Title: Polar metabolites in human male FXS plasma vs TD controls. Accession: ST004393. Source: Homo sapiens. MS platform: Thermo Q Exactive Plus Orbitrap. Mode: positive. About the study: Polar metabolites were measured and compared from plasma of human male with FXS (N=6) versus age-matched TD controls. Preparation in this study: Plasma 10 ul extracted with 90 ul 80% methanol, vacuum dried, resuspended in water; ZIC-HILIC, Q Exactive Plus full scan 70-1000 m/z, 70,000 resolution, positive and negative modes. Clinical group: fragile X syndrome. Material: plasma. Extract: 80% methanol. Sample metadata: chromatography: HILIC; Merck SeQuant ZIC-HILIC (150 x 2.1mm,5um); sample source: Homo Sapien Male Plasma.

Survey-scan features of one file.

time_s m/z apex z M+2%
7 479.191 3.3e4 - -
9 228.123 3.5e4 - -
10 132.089 3.3e4 - -
12 181.133 2.9e4 - -
13 127.087 3.8e5 1 -
13 278.903 3.5e4 - -
15 157.061 3.8e4 - -
16 222.148 3.7e4 - -
17 124.052 4.1e4 - -
17 169.108 3.3e4 - -
19 127.087 3.7e5 - -
19 172.133 3.4e4 - -
19 113.082 3.2e4 - -
20 233.044 4.1e4 - -
20 217.097 3.8e4 - -
20 157.045 3.4e4 - -
22 178.131 6.9e4 - -
22 100.040 4.2e4 - -
23 226.118 4.4e4 - -
23 233.092 4.3e4 - -
23 150.055 4.1e4 - -
23 482.405 3.3e4 - -
23 88.087 2.8e4 - -
25 223.074 4.6e4 - -
25 424.363 3.5e4 - -
26 127.087 4.0e5 - -
26 196.097 4.8e4 - -
26 245.149 3.9e4 - -
27 251.248 3.5e4 - -
27 192.088 3.4e4 - -
29 161.128 4.1e4 - -
29 139.988 3.6e4 - -
30 184.097 4.6e4 - -
30 175.123 4.1e4 - -
30 428.275 4.0e4 - -
30 319.072 3.7e4 - -
30 214.108 3.1e4 - -
32 156.138 4.0e4 - -
32 164.070 3.7e4 - -
33 232.118 3.3e4 - -
35 178.116 5.3e4 - -
35 239.211 4.2e4 - -
35 147.092 3.7e4 - -
36 118.082 9.0e4 - -
36 163.133 3.9e4 - -
38 237.123 5.0e4 - -
38 270.109 4.5e4 - -
38 203.102 4.2e4 - -
38 163.050 3.5e4 - -
39 160.076 5.1e4 - -
39 198.112 4.7e4 - -
39 196.133 3.9e4 - -
39 157.061 3.6e4 - -
39 192.077 3.0e4 - -
40 170.117 4.0e4 - -
40 209.148 3.8e4 - -
40 71.061 3.7e4 - -
40 328.295 3.7e4 - -
40 217.119 3.3e4 - -
42 353.207 3.5e4 - -
43 205.108 4.2e4 - -
43 207.113 4.1e4 - -
43 122.086 3.7e4 - -
43 181.133 3.3e4 - -
45 128.082 4.8e5 - -
45 239.248 4.4e4 - -
45 131.156 3.9e4 - -
45 119.118 3.2e4 - -
46 178.133 7.1e4 - -
46 159.149 5.8e4 - -
46 212.103 5.5e4 - -
46 102.103 4.9e4 - -
46 113.090 4.7e4 - -
46 146.117 3.7e4 - -
46 111.067 3.5e4 - -
48 130.163 5.3e4 - -
48 124.052 5.2e4 - -
48 183.077 4.8e4 - -
48 223.064 4.6e4 - -
48 143.034 3.8e4 - -
48 252.144 3.5e4 - -
49 178.133 7.6e4 - -
49 200.092 5.9e4 - -
49 220.108 5.2e4 - -
49 189.066 3.8e4 - -
49 214.108 3.6e4 - -
51 127.087 4.7e5 - -
51 136.067 5.5e4 - -
52 122.086 4.3e4 - -
52 393.297 3.6e4 - -
52 163.133 3.0e4 - -
53 209.128 5.9e4 - -
53 186.076 5.0e4 - -
53 200.139 4.0e4 - -
53 214.984 3.4e4 - -
55 257.113 4.4e4 - -
55 236.164 4.1e4 - -
55 245.149 3.9e4 - -
55 428.275 3.7e4 - -
55 164.070 3.5e4 - -
56 154.050 4.2e4 - -
56 444.123 4.1e4 - -
56 142.105 4.1e4 - -
56 224.103 3.8e4 - -
58 82.066 5.2e4 - -
58 210.196 4.3e4 - -
59 118.083 7.7e4 - -
59 178.114 7.3e4 - -
59 178.108 5.8e4 - -
59 172.112 4.4e4 - -
59 233.092 3.6e4 - -
59 156.991 3.2e4 - -
61 91.055 2.8e5 - -
61 145.108 1.1e5 - -
61 178.131 8.4e4 - -
61 174.102 5.0e4 - -
61 175.086 5.0e4 - -
61 137.107 4.8e4 - -
61 222.123 4.7e4 - -
61 438.378 4.4e4 - -
61 146.092 4.3e4 - -
61 225.196 4.3e4 - -
61 142.122 4.3e4 - -
61 136.057 4.1e4 - -
61 252.144 4.0e4 - -
61 208.133 3.9e4 - -
61 279.059 3.6e4 - -
61 241.101 3.6e4 - -
62 208.023 1.2e5 - -
64 160.967 5.6e4 - -
64 206.129 4.7e4 - -
64 187.144 4.4e4 - -
64 146.137 3.6e4 - -
65 213.232 6.4e4 - -
65 192.088 4.4e4 - -
65 319.072 3.6e4 - -
65 188.129 3.5e4 - -
65 240.170 3.3e4 - -
65 128.107 3.3e4 - -
66 222.148 4.7e4 - -
66 184.097 4.2e4 - -
66 198.149 3.4e4 - -
68 192.175 1.4e5 - -
68 118.082 9.9e4 - -
68 178.133 7.8e4 - -
68 240.109 6.2e4 - -
68 176.082 4.3e4 - -
68 181.133 4.0e4 - -
69 365.105 6.2e4 - -
69 132.056 5.1e4 - -
69 225.087 4.0e4 - -
71 337.296 7.0e4 - -
71 209.013 4.1e4 - -
72 118.083 7.1e4 - -
72 152.057 6.7e4 - -
72 165.077 5.5e4 - -
72 96.064 4.6e4 - -
72 150.066 3.7e4 - -
74 196.097 5.0e4 - -
74 168.149 4.1e4 - -
74 119.118 3.6e4 - -
74 156.102 3.6e4 - -
74 87.044 3.1e4 - -
75 164.118 4.5e4 - -
75 388.341 4.3e4 - -
75 164.056 3.3e4 - -
77 178.132 8.8e4 - -
77 203.081 6.0e4 - -
77 215.139 4.5e4 - -
77 203.102 4.4e4 - -
77 169.108 3.9e4 - -
77 177.138 3.9e4 - -
77 393.297 3.6e4 - -
77 353.206 3.6e4 - -
77 269.211 3.0e4 - -
78 154.072 5.6e4 - -
78 91.095 4.1e4 - -
79 223.064 4.2e4 - -
79 172.169 3.7e4 - -
79 219.087 3.6e4 - -
79 71.061 2.9e4 - -
81 122.085 5.3e4 - -
81 200.058 5.1e4 - -
81 326.279 4.5e4 - -
81 205.108 4.4e4 - -
81 101.060 4.1e4 - -
81 163.133 3.9e4 - -
81 127.039 3.9e4 - -
81 150.055 3.8e4 - -
84 178.132 1.0e5 - -
84 178.114 8.2e4 - -
84 193.002 5.5e4 - -
84 128.090 4.8e4 - -
84 226.118 4.7e4 - -
84 663.452 4.7e4 - -
84 224.139 4.3e4 - -
84 209.148 3.7e4 - -
84 204.113 2.9e4 - -
85 135.055 4.0e4 - -
87 118.091 9.6e4 - -
87 222.148 6.9e4 - -
87 121.076 5.5e4 - -
87 137.107 5.2e4 - -
87 130.050 4.6e4 - -
87 153.077 4.0e4 - -
90 281.116 6.1e4 - -
90 143.034 4.9e4 - -
90 203.139 4.8e4 - -
91 206.154 3.2e5 - -
91 146.137 4.7e4 - -
91 209.013 4.5e4 - -
91 214.983 3.3e4 - -
92 182.165 5.4e4 - -
92 159.149 5.1e4 - -
92 147.080 3.8e4 - -
94 178.108 5.2e4 - -
94 102.066 4.7e4 - -
95 181.108 4.9e4 - -
95 146.117 4.1e4 - -
97 120.102 6.5e4 - -
97 193.154 5.8e4 - -
97 141.121 5.4e4 - -
97 142.105 4.5e4 - -
97 168.149 4.3e4 - -
97 123.078 3.8e4 - -
97 147.092 3.7e4 - -
98 130.123 3.1e5 - -
98 118.082 8.8e4 - -
98 182.190 6.4e4 - -
98 161.128 5.0e4 - -
98 192.088 4.8e4 - -
98 227.139 4.8e4 - -
98 100.040 4.7e4 - -
98 157.061 4.7e4 - -
98 158.117 4.6e4 - -
98 191.092 4.3e4 - -
98 369.428 4.2e4 - -
98 196.097 4.0e4 - -
98 224.103 3.7e4 - -
100 160.076 5.6e4 - -
100 136.067 5.3e4 - -
100 135.092 4.8e4 - -
100 124.052 4.6e4 - -
100 328.295 3.6e4 - -
101 199.217 1.4e5 - -
101 204.138 1.0e5 - -
101 225.131 9.8e4 - -
101 118.083 9.3e4 - -
101 178.098 6.5e4 - -
101 139.106 5.4e4 - -
101 214.099 5.1e4 - -
101 104.037 4.7e4 - -
101 207.076 4.5e4 - -
101 116.090 4.4e4 - -
101 144.138 3.7e4 - -
103 196.133 6.2e4 - -
103 179.119 5.5e4 - -
103 158.040 5.2e4 - -
103 113.082 4.2e4 - -
104 164.067 6.0e4 - -
105 339.311 1.3e5 - -
105 211.180 1.2e5 - -
105 178.133 9.0e4 - -
107 520.354 4.5e5 - -
107 599.464 1.8e5 - -
107 622.540 1.6e5 - -
107 620.524 1.3e5 - -
108 904.589 4.3e5 1 -
108 573.450 2.9e5 1 -
108 642.566 2.7e5 - -
108 640.550 2.5e5 - -
108 594.508 2.4e5 - -
108 887.562 1.8e5 1 -
108 876.558 1.3e5 - -
108 568.493 1.2e5 - -
108 581.513 1.1e5 - -
108 638.535 9.1e4 - -
110 597.508 4.9e5 1 59
110 593.477 4.7e5 1 -
110 557.456 4.7e5 1 -
110 610.503 4.5e5 1 -
110 592.493 4.3e5 1 -
110 614.535 4.1e5 1 -
110 575.501 3.1e5 1 -
110 523.436 3.1e5 - -
110 87.175 3.0e5 - -
110 405.372 2.9e5 - -
110 591.461 2.9e5 - -
110 435.346 2.9e5 - -
110 603.534 2.8e5 1 -
110 315.253 2.6e5 - -
110 551.466 2.6e5 1 -
110 253.252 2.5e5 - -
110 531.407 2.1e5 - -
110 533.456 2.1e5 - -
110 334.295 1.5e5 - -
110 625.518 1.5e5 - -
110 189.164 1.4e5 - -
110 596.522 1.4e5 - -
110 225.185 1.3e5 - -
110 181.158 1.3e5 - -
110 421.367 1.2e5 - -
110 538.447 1.2e5 - -
110 740.521 1.2e5 - -
110 608.487 1.1e5 - -
110 584.487 1.0e5 - -
110 702.212 9.9e4 - -
111 519.404 4.1e5 1 -
111 95.086 2.8e5 - -
111 86.727 2.7e5 - -
111 429.372 2.7e5 - -
111 109.101 2.5e5 - -
111 750.542 2.1e5 - -
111 764.522 2.0e5 1 -
111 493.388 1.9e5 - -
111 680.480 1.9e5 - -
111 81.070 1.9e5 - -
111 84.620 1.8e5 - -
111 505.424 1.8e5 - -
111 766.537 1.8e5 - -
111 748.526 1.6e5 - -
111 163.148 1.5e5 - -
111 107.086 1.3e5 - -
111 433.367 1.3e5 - -
111 540.462 1.3e5 - -
111 752.556 1.2e5 - -
111 434.780 1.1e5 - -
111 165.127 7.2e4 - -
111 419.351 7.2e4 - -
113 251.200 4.7e5 - -
113 467.372 4.2e5 1 -
113 530.347 3.8e5 1 -
113 792.552 3.2e5 1 -
113 495.404 3.2e5 - -
113 245.226 2.4e5 - -
113 449.362 2.1e5 - -
113 822.634 2.0e5 - -
113 503.409 1.9e5 - -
113 549.451 1.8e5 - -
113 337.200 1.7e5 - -
113 742.537 1.4e5 - -
113 854.568 1.3e5 - -
113 512.431 1.3e5 - -
113 151.112 1.0e5 - -
114 89.842 4.7e5 - -
114 89.730 4.6e5 - -
114 778.537 4.5e5 1 -
114 830.568 4.4e5 1 -
114 90.066 4.3e5 - -
114 86.950 4.2e5 - -
114 818.603 4.0e5 1 -
114 770.566 3.6e5 1 -
114 539.430 3.2e5 1 -
114 790.572 3.1e5 1 -
114 794.567 2.9e5 1 -
114 820.619 2.8e5 1 -
114 447.346 2.7e5 - -
114 89.617 2.5e5 - -
114 89.954 2.4e5 - -
114 207.174 2.4e5 - -
114 90.178 2.1e5 - -
114 537.414 2.0e5 - -
114 226.180 1.9e5 - -
114 764.557 1.8e5 1 -
114 92.733 1.7e5 - -
114 547.435 1.5e5 - -
114 822.596 1.5e5 - -
114 189.112 1.4e5 - -
114 482.383 1.4e5 - -
114 451.377 1.3e5 - -
114 816.587 1.2e5 - -
114 431.351 1.2e5 - -
114 510.415 1.2e5 - -
114 477.393 1.2e5 - -
114 163.111 1.1e5 - -
114 439.341 1.1e5 - -
114 195.640 9.5e4 - -
114 92.844 9.5e4 - -
114 244.190 8.3e4 - -
115 86.728 4.6e5 - -
115 91.055 4.4e5 - -
115 299.138 4.2e5 - -
115 465.357 4.0e5 - -
115 796.582 4.0e5 1 -
115 223.169 3.9e5 - -
115 295.226 3.6e5 1 -
115 133.101 2.8e5 - -
115 84.061 2.7e5 - -
115 768.552 2.7e5 1 -
115 820.584 2.6e5 1 -
115 189.640 2.6e5 - -
115 449.312 2.2e5 - -
115 491.372 2.0e5 - -
115 119.086 2.0e5 - -
115 300.198 2.0e5 - -
115 798.597 1.9e5 - -
115 81.394 1.8e5 - -
115 185.076 1.8e5 - -
115 752.520 1.7e5 - -
115 403.356 1.6e5 - -
